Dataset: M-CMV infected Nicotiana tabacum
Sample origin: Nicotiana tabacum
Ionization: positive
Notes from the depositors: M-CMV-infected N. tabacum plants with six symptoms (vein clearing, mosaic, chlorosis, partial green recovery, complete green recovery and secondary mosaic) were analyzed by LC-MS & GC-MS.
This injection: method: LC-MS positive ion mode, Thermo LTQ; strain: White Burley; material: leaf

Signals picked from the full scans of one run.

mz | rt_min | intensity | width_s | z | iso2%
200.9 | 6.32 | 5.2e4 | 6 | - | -
93.0 | 6.32 | 4.7e4 | 15 | - | -
139.1 | 6.32 | 3.2e4 | 10 | - | -
203.1 | 6.33 | 3.1e4 | 20 | - | -
105.1 | 6.33 | 2.3e4 | 43 | - | -
105.9 | 6.35 | 4.7e4 | 19 | - | -
187.0 | 6.35 | 3.7e4 | 15 | - | -
303.4 | 6.35 | 1.3e4 | 3 | - | -
204.1 | 6.36 | 4.2e4 | 19 | - | -
324.2 | 6.36 | 1.1e4 | 21 | - | -
287.0 | 6.38 | 2.3e4 | 17 | - | -
94.1 | 6.38 | 1.4e4 | 18 | - | -
82.9 | 6.38 | 1.2e4 | 14 | - | -
193.2 | 6.38 | 1.2e4 | 27 | - | -
196.9 | 6.39 | 4.8e4 | 24 | - | -
295.1 | 6.39 | 2.8e4 | 7 | - | -
202.1 | 6.41 | 2.6e4 | 27 | - | -
295.9 | 6.41 | 1.6e4 | 14 | - | -
194.0 | 6.41 | 2.2e4 | 27 | - | -
195.2 | 6.44 | 4.7e4 | 10 | - | -
165.0 | 6.44 | 2.5e4 | 34 | - | -
212.1 | 6.44 | 1.2e4 | 25 | - | -
186.1 | 6.45 | 4.3e4 | 33 | - | -
147.1 | 6.46 | 3.7e4 | 46 | - | -
162.2 | 6.46 | 2.6e4 | 28 | - | -
189.1 | 6.46 | 1.3e4 | 25 | - | -
200.1 | 6.46 | 2.8e4 | 37 | - | -
188.0 | 6.46 | 1.6e4 | 26 | - | -
80.2 | 6.46 | 1.1e4 | 12 | - | -
213.0 | 6.47 | 2.1e4 | 6 | - | -
214.1 | 6.48 | 1.0e4 | 16 | - | -
310.1 | 6.49 | 1.1e4 | 32 | - | -
286.2 | 6.49 | 1.1e4 | 14 | - | -
305.1 | 6.51 | 1.9e4 | 28 | - | -
209.3 | 6.56 | 1.6e4 | 14 | - | -
309.1 | 6.57 | 1.0e4 | 25 | - | -
303.4 | 6.59 | 1.1e4 | 8 | - | -
195.2 | 6.60 | 4.8e4 | 8 | - | -
209.9 | 6.64 | 3.1e4 | 22 | - | -
303.5 | 6.77 | 1.8e4 | 8 | - | -
